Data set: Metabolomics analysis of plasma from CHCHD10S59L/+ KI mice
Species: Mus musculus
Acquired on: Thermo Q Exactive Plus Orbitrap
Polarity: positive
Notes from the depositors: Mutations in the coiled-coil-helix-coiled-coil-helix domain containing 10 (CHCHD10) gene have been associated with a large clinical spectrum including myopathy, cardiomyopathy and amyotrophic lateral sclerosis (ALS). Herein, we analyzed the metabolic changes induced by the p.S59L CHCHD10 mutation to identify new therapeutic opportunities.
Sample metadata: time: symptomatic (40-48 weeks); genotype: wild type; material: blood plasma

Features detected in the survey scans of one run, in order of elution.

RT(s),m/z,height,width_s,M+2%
84,375.263,1.6e6,2,-
84,608.449,1.3e6,2,-
84,797.581,1.0e6,3,-
84,69.071,1.0e6,2,-
84,678.482,8.5e5,3,-
84,361.248,8.3e5,4,-
84,383.291,8.2e5,2,-
84,295.239,7.4e5,3,-
84,348.254,6.8e5,2,-
84,177.047,4.9e5,2,-
84,812.595,3.8e5,2,-
85,307.239,1.8e6,2,-
85,367.260,1.3e6,3,-
85,225.050,1.2e6,3,-
85,579.428,7.7e5,3,-
85,337.250,7.7e5,3,-
85,324.238,7.0e5,3,-
85,147.085,5.0e5,29,-
85,237.164,4.8e5,2,-
85,284.287,3.7e5,3,-
85,564.322,1.1e6,2,-
85,174.149,7.5e5,2,-
85,458.268,6.0e5,2,-
85,163.031,4.8e5,2,-
85,241.192,4.1e5,3,-
85,293.224,3.8e5,1,-
85,383.303,1.9e6,10,-
85,244.155,1.4e6,8,-
85,205.042,9.5e5,3,-
85,182.986,6.1e5,5,-
85,221.129,5.5e5,4,-
85,265.254,4.6e5,2,-
85,139.988,3.4e5,6,-
85,350.232,2.8e5,2,-
85,313.250,1.9e6,3,-
85,139.076,1.8e6,3,-
85,193.144,7.0e5,6,-
85,213.164,5.3e5,2,-
85,170.061,4.2e5,2,-
85,467.182,3.3e5,3,-
85,241.159,3.1e5,2,-
86,227.176,1.1e6,4,-
86,127.076,1.1e6,6,-
86,438.299,7.7e5,3,-
86,250.217,6.9e5,2,-
86,138.092,5.8e5,7,-
86,421.272,4.0e5,3,-
86,226.085,3.2e5,3,-
86,276.197,1.8e6,3,-
86,363.227,1.5e6,9,-
86,322.202,8.8e5,7,-
86,185.118,8.4e5,7,-
86,357.276,7.5e5,3,-
86,137.071,7.3e5,2,-
86,207.077,6.4e5,6,-
86,369.287,6.4e5,5,-
86,381.238,5.2e5,2,-
86,121.065,4.3e5,4,-
86,419.254,4.3e5,4,-
86,317.063,4.1e5,2,-
86,231.175,4.0e5,3,-
86,152.071,3.4e5,24,-
86,245.139,2.5e5,5,-
86,259.170,1.5e6,3,-
86,248.202,9.8e5,3,-
86,277.181,9.3e5,3,-
86,349.190,8.6e5,5,-
86,363.265,6.7e5,4,-
86,110.097,6.6e5,6,-
86,230.103,2.8e5,2,-
86,207.139,2.7e5,4,-
86,203.176,2.5e5,3,-
86,258.186,4.8e5,3,-
86,644.496,4.4e5,4,-
86,150.092,3.3e5,14,-
86,329.208,3.1e5,6,-
86,203.148,2.8e5,8,-
86,189.066,2.6e5,4,-
87,141.959,4.3e5,3,-
87,177.092,3.5e5,16,-
87,188.071,3.3e5,2,-
87,344.244,2.5e5,4,-
87,139.076,1.5e6,5,-
87,233.186,1.4e6,4,-
87,479.369,1.0e6,4,-
87,151.076,8.7e5,8,-
87,258.098,6.9e5,4,-
87,518.358,6.4e5,3,-
87,217.192,6.2e5,5,-
87,400.154,5.5e5,10,-
87,147.052,3.7e5,6,-
87,72.082,3.3e5,15,-
87,337.176,2.5e5,2,-
87,168.102,9.2e5,9,-
87,113.060,4.3e5,7,-
87,238.064,7.0e5,7,-
87,283.130,4.0e5,3,-
87,234.098,3.4e5,6,-
87,198.113,2.5e5,7,-
88,361.211,1.3e6,9,-
88,312.254,3.7e5,6,-
88,329.006,2.5e5,17,-
88,398.275,7.3e5,6,-
88,104.046,3.6e5,6,-
88,301.142,3.0e5,7,-
88,155.082,2.9e5,4,-
88,144.983,2.5e5,13,-
89,174.113,1.3e6,8,-
89,299.234,7.0e5,11,-
89,131.050,1.2e6,5,-
89,206.082,3.9e5,5,-
89,233.093,3.3e5,8,-
89,327.009,2.7e5,17,-
89,103.055,7.0e5,6,-
89,310.202,5.4e5,11,-
89,169.086,4.1e5,8,-
89,130.025,3.6e5,6,-
89,531.311,3.3e5,15,-
89,349.211,1.8e6,5,-
89,292.192,4.0e5,11,-
90,69.034,3.6e5,6,-
90,265.165,2.8e5,4,-
90,231.106,1.4e6,9,-
90,315.192,1.1e6,7,-
90,69.071,3.4e5,4,-
90,232.155,3.4e5,8,-
90,310.222,3.4e5,3,-
90,247.108,7.7e5,7,-
90,125.060,3.7e5,6,-
90,323.206,2.9e5,9,-
90,254.059,4.9e5,3,-
90,98.105,3.1e5,7,-
90,201.066,2.7e5,5,-
90,695.513,2.7e5,3,-
90,399.287,2.6e5,3,-
91,381.216,4.3e5,6,-
91,201.103,3.9e5,3,-
91,616.179,3.1e5,7,-
91,76.040,5.9e5,4,-
91,297.145,3.7e5,4,-
91,722.507,3.4e5,6,-
91,717.526,3.0e5,4,-
91,130.066,2.7e5,6,-
91,230.103,2.5e5,2,-
91,186.113,1.9e6,8,-
91,81.071,1.7e6,3,-
91,162.055,3.1e5,5,-
91,189.128,2.5e5,4,-
91,142.087,7.1e5,13,-
91,245.191,5.6e5,4,-
91,775.568,2.9e5,4,-
91,280.192,2.5e5,3,-
92,83.086,1.3e6,10,-
92,292.200,4.1e5,5,-
92,194.082,1.4e6,4,-
92,79.055,5.0e5,4,-
92,325.097,4.2e5,5,-
92,689.006,3.4e5,3,-
92,570.459,3.2e5,4,-
92,106.087,1.7e6,3,-
92,74.061,9.3e5,103,-
92,347.125,7.1e5,5,-
92,349.177,6.5e5,6,-
92,208.098,4.9e5,7,-
92,718.028,3.5e5,3,-
92,746.547,3.4e5,5,-
92,98.985,2.6e5,4,-
93,120.081,9.0e5,4,-
93,223.989,5.0e5,18,-
93,325.406,4.5e5,4,-
93,546.311,4.4e5,3,-
93,155.126,2.5e5,9,-
93,243.171,5.6e5,11,-
93,209.093,4.1e5,5,-
93,137.060,3.1e5,8,-
93,162.138,2.5e5,6,-
93,67.055,1.1e6,1,-
93,177.047,7.4e5,8,-
93,207.039,7.3e5,7,-
93,121.029,6.3e5,4,-
93,634.454,4.8e5,5,-
93,225.069,2.9e5,6,-
93,338.343,2.5e5,3,-
94,127.051,7.8e5,5,-
94,237.088,7.0e5,4,-
94,172.097,5.7e5,7,-
94,556.443,3.4e5,5,-
94,747.048,3.0e5,4,-
94,688.505,2.9e5,4,-
94,334.120,5.2e5,8,-
94,768.561,3.7e5,3,-
94,374.209,3.7e5,6,-
94,379.222,3.4e5,10,-
94,204.058,3.1e5,7,-
94,182.116,3.0e5,7,-
94,614.486,2.6e5,6,-
94,241.159,2.5e5,3,-
94,67.055,1.3e6,7,-
94,144.110,8.8e5,8,-
94,158.154,7.2e5,17,-
94,371.255,4.3e5,9,-
94,659.484,4.0e5,5,-
94,739.540,3.7e5,6,-
94,630.132,2.8e5,2,-
94,369.240,2.6e5,7,-
94,72.045,1.2e6,11,-
94,409.190,5.3e5,3,-
94,385.271,3.9e5,9,-
94,576.427,2.7e5,2,-
95,184.097,1.9e6,5,-
95,195.077,6.6e5,3,-
95,295.239,5.4e5,9,-
95,238.144,4.3e5,7,-
95,230.151,4.1e5,8,-
95,434.268,3.6e5,8,-
95,179.044,3.2e5,7,-
95,314.253,3.0e5,8,-
95,797.582,2.7e5,4,-
95,239.103,2.5e5,4,-
95,301.213,1.7e6,5,-
95,261.124,1.6e6,7,-
95,301.177,1.5e6,5,-
95,246.134,1.1e6,4,-
95,251.103,8.4e5,4,-
95,255.171,4.3e5,8,-
95,740.041,2.9e5,4,-
95,769.062,2.7e5,4,-
95,384.287,4.1e5,6,-
95,226.081,2.9e5,9,-
95,365.172,2.8e5,6,-
95,351.227,5.3e5,6,-
95,213.160,3.1e5,7,-
95,710.519,2.8e5,6,-
95,206.045,2.6e5,7,-
96,325.213,1.9e6,7,-
96,328.232,1.6e6,11,-
96,202.108,1.1e6,5,-
96,167.071,6.9e5,5,-
96,798.083,2.7e5,5,-
96,326.234,2.6e5,6,-
96,500.306,2.6e5,5,-
96,97.040,9.4e5,6,-
96,681.497,2.9e5,6,-
96,395.255,2.8e5,11,-
96,295.109,9.5e5,7,-
96,464.285,3.4e5,11,-
96,239.149,2.8e5,18,-
96,280.192,2.6e5,8,-
96,652.476,2.5e5,5,-
97,372.287,6.4e5,6,-
97,207.102,5.1e5,5,-
97,169.978,4.3e5,5,-
97,456.287,2.9e5,3,-
97,189.092,4.1e5,4,-
97,289.101,3.7e5,7,-
97,113.964,3.5e5,5,-
97,413.266,2.5e5,11,-
97,345.267,4.5e5,10,-
97,224.129,1.2e6,5,-
97,128.107,1.0e6,6,-
97,225.113,7.5e5,4,-
98,130.160,4.2e5,16,-
98,128.951,3.8e5,5,-
98,267.135,3.3e5,5,-
98,111.056,3.1e5,9,-
98,600.470,2.9e5,7,-
98,552.406,2.6e5,2,-
98,387.250,2.5e5,6,-
98,146.118,1.9e6,5,-
98,488.314,4.7e5,4,-
98,678.481,4.0e5,5,-
98,496.376,3.4e5,5,-
98,207.058,3.3e5,7,-
98,176.107,3.2e5,9,-
98,154.991,2.5e5,4,-
98,388.318,1.4e6,6,-
98,129.092,6.6e5,5,-
98,454.365,4.7e5,4,-
98,349.249,3.3e5,11,-
98,313.213,1.2e6,8,-
98,295.203,5.5e5,8,-
98,252.079,4.8e5,7,-
98,233.186,4.0e5,4,-
98,267.181,3.1e5,6,-
98,373.235,3.0e5,6,-
99,383.255,6.3e5,12,-
99,289.181,3.5e5,7,-
99,195.123,3.3e5,12,-
99,565.198,3.1e5,6,-
99,479.369,1.2e6,7,-
99,224.084,9.1e5,9,-
99,374.303,6.1e5,5,-
99,305.223,6.0e5,7,-
99,237.160,5.1e5,6,-
99,240.160,5.1e5,4,-
99,563.201,4.3e5,6,-
99,154.095,3.4e5,5,-
99,199.108,2.4e5,5,-
99,171.121,1.0e6,6,-
99,136.084,2.5e5,5,-
99,138.128,1.2e6,5,-
99,386.303,1.1e6,5,-
99,121.102,7.5e5,6,-
99,283.203,5.3e5,8,-
99,246.218,4.8e5,2,-
99,402.298,4.5e5,5,-
99,393.241,3.2e5,11,-
100,397.161,1.5e6,5,29
100,152.107,1.3e6,6,-
100,464.350,1.2e6,5,-
100,166.123,6.0e5,6,-
100,340.213,4.9e5,8,-
100,337.213,4.4e5,10,-
100,277.076,3.8e5,5,-
100,125.016,3.2e5,13,-
100,486.297,2.7e5,5,-
100,288.196,2.6e5,5,-
100,252.160,2.6e5,14,-
100,335.197,1.6e6,4,-
100,359.255,1.0e6,6,-
100,139.112,7.0e5,6,-
100,428.313,6.2e5,9,-
100,321.218,5.7e5,9,-
100,343.224,5.3e5,7,-
100,239.103,4.6e5,3,-
100,219.077,4.3e5,5,-
100,494.361,4.1e5,8,-
100,227.212,4.0e5,7,-
100,225.088,4.0e5,5,-
100,333.149,3.9e5,5,-
100,258.134,3.8e5,4,-
100,270.218,2.9e5,7,-
100,240.124,2.6e5,13,-
100,306.207,1.5e6,7,-
100,225.160,8.9e5,9,-
100,149.101,6.5e5,36,-
100,222.113,4.2e5,11,-
100,269.187,3.0e5,5,-
100,198.113,2.9e5,4,-
100,157.134,2.8e5,4,-
100,309.182,2.8e5,8,-
100,180.066,2.7e5,4,-
100,270.171,2.7e5,7,-
100,543.216,2.6e5,7,-
101,156.139,1.3e6,6,-
101,410.268,5.1e5,9,-
101,315.229,4.9e5,5,-
101,541.219,3.7e5,8,-
101,311.198,3.6e5,7,-
101,170.082,3.1e5,7,-
101,482.360,2.9e5,6,-
101,347.125,2.6e5,3,-
101,210.113,1.5e6,4,-
101,132.045,1.2e6,6,-
101,436.162,9.2e5,5,-
101,130.066,9.2e5,6,-
101,157.076,6.9e5,6,-
101,149.097,6.5e5,4,-
101,287.161,6.1e5,4,-
101,421.206,6.0e5,3,-
101,147.081,4.2e5,4,-
101,193.086,3.6e5,4,-
101,288.201,3.0e5,3,-
101,227.148,2.7e5,17,-
101,214.108,2.6e5,8,-
101,245.077,2.5e5,3,-
101,228.124,1.9e6,4,-
101,158.060,1.6e6,6,-
101,192.069,5.7e5,9,-
101,255.044,5.2e5,9,-
101,209.139,4.8e5,5,-
101,257.095,4.6e5,9,-
101,137.046,3.5e5,4,-
101,211.097,3.4e5,4,-
101,120.012,3.0e5,3,-
101,215.176,1.0e6,6,-
102,124.053,5.3e5,4,-
102,136.076,2.8e5,6,-
102,250.094,1.2e6,5,-
102,132.066,4.6e5,11,-
102,120.102,4.3e5,17,-
102,149.108,4.2e5,6,-
102,96.045,2.7e5,5,-
102,211.181,2.5e5,5,-
102,381.213,1.7e6,5,-
102,114.056,8.8e5,4,-
102,311.104,6.2e5,5,-
102,223.145,5.8e5,5,-
102,76.040,4.6e5,3,-
102,129.066,3.8e5,4,-
102,206.118,3.0e5,8,-
102,162.055,1.0e6,5,-
102,204.124,8.2e5,4,-
102,244.155,5.1e5,7,-
102,165.091,4.1e5,5,-
102,130.050,2.8e5,7,-
102,299.161,2.6e5,5,-
103,151.006,9.3e5,4,-
103,351.193,5.3e5,4,-
103,147.092,3.2e5,7,-
